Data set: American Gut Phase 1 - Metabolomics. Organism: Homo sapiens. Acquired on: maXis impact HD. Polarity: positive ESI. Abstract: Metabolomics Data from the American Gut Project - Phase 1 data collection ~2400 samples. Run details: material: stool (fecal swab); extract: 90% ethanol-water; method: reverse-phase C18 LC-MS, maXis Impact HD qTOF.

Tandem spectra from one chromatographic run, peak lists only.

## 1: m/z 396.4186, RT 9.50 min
| mass | I(rel) |
| --- | --- |
| 396.4209 | 999 |
| 394.2131 | 117 |
| 193.1267 | 97 |
| 394.2878 | 81 |
| 393.2139 | 78 |
| 144.1153 | 76 |
| 90.9773 | 70 |
| 123.1201 | 63 |
| 278.0800 | 63 |
| 394.3470 | 63 |

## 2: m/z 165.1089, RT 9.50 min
| mass | I(rel) |
| --- | --- |
| 124.0873 | 999 |
| 165.1120 | 711 |
| 83.0574 | 104 |
| 137.0949 | 102 |
| 124.0659 | 90 |
| 138.1018 | 56 |
| 149.0430 | 51 |
| 126.0790 | 48 |

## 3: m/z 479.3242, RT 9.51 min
| mass | I(rel) |
| --- | --- |
| 98.9828 | 999 |
| 479.3236 | 906 |
| 267.1715 | 183 |
| 435.3705 | 112 |
| 436.3630 | 90 |
| 432.3574 | 71 |
| 268.1718 | 37 |
| 227.2072 | 30 |
| 431.3455 | 29 |
| 477.4280 | 28 |

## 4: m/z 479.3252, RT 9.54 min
| mass | I(rel) |
| --- | --- |
| 479.3249 | 999 |
| 98.9835 | 900 |
| 267.1721 | 261 |
| 435.3603 | 198 |
| 311.1339 | 63 |
| 133.0880 | 42 |
| 436.3672 | 40 |
| 100.9872 | 38 |
| 477.3160 | 32 |
| 476.4538 | 28 |

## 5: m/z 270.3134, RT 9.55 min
| mass | I(rel) |
| --- | --- |
| 270.3149 | 999 |
| 148.0871 | 109 |
| 268.2631 | 86 |
| 97.0969 | 62 |
| 200.0934 | 55 |

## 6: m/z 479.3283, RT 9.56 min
| mass | I(rel) |
| --- | --- |
| 98.9832 | 999 |
| 479.3223 | 885 |
| 267.1735 | 186 |
| 311.1400 | 121 |
| 435.3620 | 110 |
| 116.9943 | 89 |
| 431.3542 | 77 |
| 80.9742 | 58 |
| 436.3698 | 50 |
| 432.3533 | 46 |

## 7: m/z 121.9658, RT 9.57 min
| mass | I(rel) |
| --- | --- |
| 121.9662 | 999 |
| 122.0677 | 127 |
| 122.0905 | 87 |
| 121.0744 | 79 |

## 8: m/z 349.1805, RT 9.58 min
| mass | I(rel) |
| --- | --- |
| 349.1854 | 999 |
| 347.1595 | 128 |
| 230.0867 | 84 |
| 151.1020 | 77 |
| 291.2185 | 64 |
| 303.1443 | 64 |
| 322.1359 | 54 |
| 271.1562 | 51 |
| 101.0565 | 43 |

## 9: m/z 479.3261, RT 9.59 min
| mass | I(rel) |
| --- | --- |
| 98.9829 | 999 |
| 479.3257 | 793 |
| 267.1740 | 115 |
| 124.9348 | 93 |
| 116.9989 | 77 |
| 435.3620 | 70 |
| 268.1790 | 54 |
| 256.2568 | 44 |
| 311.1302 | 44 |
| 85.0944 | 44 |

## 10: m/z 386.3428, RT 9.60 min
| mass | I(rel) |
| --- | --- |
| 386.3388 | 999 |
| 370.3168 | 118 |
| 371.2231 | 83 |
| 384.2674 | 75 |
| 372.3199 | 71 |
| 289.2930 | 62 |
| 349.3639 | 62 |
| 89.0579 | 58 |
| 338.3521 | 58 |
| 329.1787 | 54 |

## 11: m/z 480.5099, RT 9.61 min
| mass | I(rel) |
| --- | --- |
| 480.5110 | 999 |
| 98.9829 | 542 |
| 435.3623 | 327 |
| 228.2298 | 165 |
| 311.1394 | 160 |
| 477.4499 | 91 |
| 108.9265 | 85 |
| 446.7166 | 85 |
| 216.9411 | 83 |
| 95.0841 | 72 |

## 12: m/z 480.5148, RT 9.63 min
| mass | I(rel) |
| --- | --- |
| 480.5151 | 999 |
| 98.9819 | 238 |
| 124.9355 | 95 |
| 267.1688 | 83 |
| 311.1408 | 70 |
| 116.9933 | 64 |
| 256.2632 | 63 |
| 435.3793 | 58 |
| 228.2279 | 57 |
| 137.0487 | 53 |

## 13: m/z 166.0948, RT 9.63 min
| mass | I(rel) |
| --- | --- |
| 124.0858 | 999 |
| 166.0971 | 907 |
| 150.0623 | 92 |
| 125.0770 | 75 |
| 138.0868 | 54 |
| 123.0934 | 52 |
| 125.1132 | 46 |
| 124.0245 | 41 |
| 149.0920 | 38 |
| 83.0632 | 37 |

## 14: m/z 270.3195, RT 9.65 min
| mass | I(rel) |
| --- | --- |
| 230.1460 | 999 |
| 227.1252 | 934 |
| 229.0463 | 902 |
| 230.1266 | 806 |
| 160.0231 | 773 |
| 126.0841 | 741 |
| 154.0638 | 709 |

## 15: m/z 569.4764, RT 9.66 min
| mass | I(rel) |
| --- | --- |
| 569.4723 | 999 |
| 567.4588 | 198 |
| 549.4550 | 100 |
| 566.4138 | 91 |
| 567.3524 | 76 |
| 566.5690 | 63 |
| 566.8977 | 59 |
| 282.2839 | 55 |
| 567.3942 | 53 |
| 224.1756 | 45 |

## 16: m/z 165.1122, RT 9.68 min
| mass | I(rel) |
| --- | --- |
| 124.0865 | 999 |
| 165.1105 | 687 |
| 148.0872 | 309 |
| 125.0951 | 130 |
| 125.0672 | 66 |
| 122.0937 | 61 |
| 83.0624 | 55 |

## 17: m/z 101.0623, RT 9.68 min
| mass | I(rel) |
| --- | --- |
| 101.0707 | 999 |
| 100.0760 | 154 |
| 99.9600 | 50 |

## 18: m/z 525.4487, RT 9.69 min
| mass | I(rel) |
| --- | --- |
| 525.4504 | 999 |
| 250.2482 | 124 |
| 506.4897 | 102 |
| 523.4119 | 84 |
| 177.1142 | 58 |
| 523.4671 | 53 |
| 429.8807 | 49 |
| 90.0901 | 47 |
| 218.0826 | 47 |
| 85.1077 | 46 |

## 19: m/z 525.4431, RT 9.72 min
| mass | I(rel) |
| --- | --- |
| 525.4432 | 999 |
| 523.2793 | 122 |
| 328.2113 | 101 |
| 193.0810 | 86 |
| 133.0855 | 80 |
| 452.3961 | 77 |
| 491.4324 | 74 |
| 183.1169 | 71 |
| 159.1167 | 68 |
| 503.1117 | 68 |

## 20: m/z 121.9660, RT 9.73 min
| mass | I(rel) |
| --- | --- |
| 121.9643 | 999 |
| 122.0706 | 188 |
| 122.0963 | 150 |

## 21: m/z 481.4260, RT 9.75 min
| mass | I(rel) |
| --- | --- |
| 479.3265 | 999 |
| 481.4283 | 388 |
| 311.1378 | 69 |
| 98.9831 | 59 |
| 124.9343 | 59 |
| 267.1735 | 29 |
| 314.0938 | 23 |
| 450.2498 | 21 |

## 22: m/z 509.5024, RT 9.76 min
| mass | I(rel) |
| --- | --- |
| 254.2473 | 999 |
| 281.2941 | 397 |
| 282.2828 | 359 |
| 299.3073 | 205 |
| 507.3406 | 189 |
| 253.2647 | 173 |
| 271.2757 | 135 |
| 255.2541 | 130 |
| 203.1754 | 124 |
| 231.9386 | 119 |

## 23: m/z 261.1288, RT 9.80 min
| mass | I(rel) |
| --- | --- |
| 261.1281 | 999 |
| 90.9733 | 113 |
| 204.1021 | 70 |
| 259.2565 | 46 |
| 107.9646 | 43 |
| 259.1784 | 43 |

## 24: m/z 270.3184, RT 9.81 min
| mass | I(rel) |
| --- | --- |
| 270.3157 | 999 |
| 85.0992 | 101 |
| 268.2548 | 43 |
| 107.9669 | 30 |

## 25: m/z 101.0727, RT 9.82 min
| mass | I(rel) |
| --- | --- |
| 101.0695 | 999 |
| 100.0720 | 113 |
| 101.1072 | 48 |
| 100.1107 | 42 |

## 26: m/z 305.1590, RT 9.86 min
| mass | I(rel) |
| --- | --- |
| 305.1562 | 999 |
| 91.0513 | 134 |
| 165.0967 | 53 |
| 179.0706 | 53 |
| 303.1094 | 50 |
| 303.1344 | 41 |

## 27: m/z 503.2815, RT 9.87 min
| mass | I(rel) |
| --- | --- |
| 503.2815 | 999 |
| 501.3377 | 160 |
| 501.3856 | 92 |
| 183.0647 | 78 |
| 436.0848 | 73 |
| 459.3181 | 58 |
| 399.2387 | 56 |
| 400.2422 | 56 |
| 501.2099 | 51 |
| 313.1178 | 49 |

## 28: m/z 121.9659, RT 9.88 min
| mass | I(rel) |
| --- | --- |
| 121.9648 | 999 |
| 107.0605 | 47 |

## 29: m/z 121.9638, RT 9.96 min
| mass | I(rel) |
| --- | --- |
| 121.9658 | 999 |
| 81.0422 | 52 |
| 79.0527 | 39 |

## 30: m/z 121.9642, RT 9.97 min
| mass | I(rel) |
| --- | --- |
| 121.9660 | 999 |
| 80.0507 | 52 |
| 103.9552 | 38 |
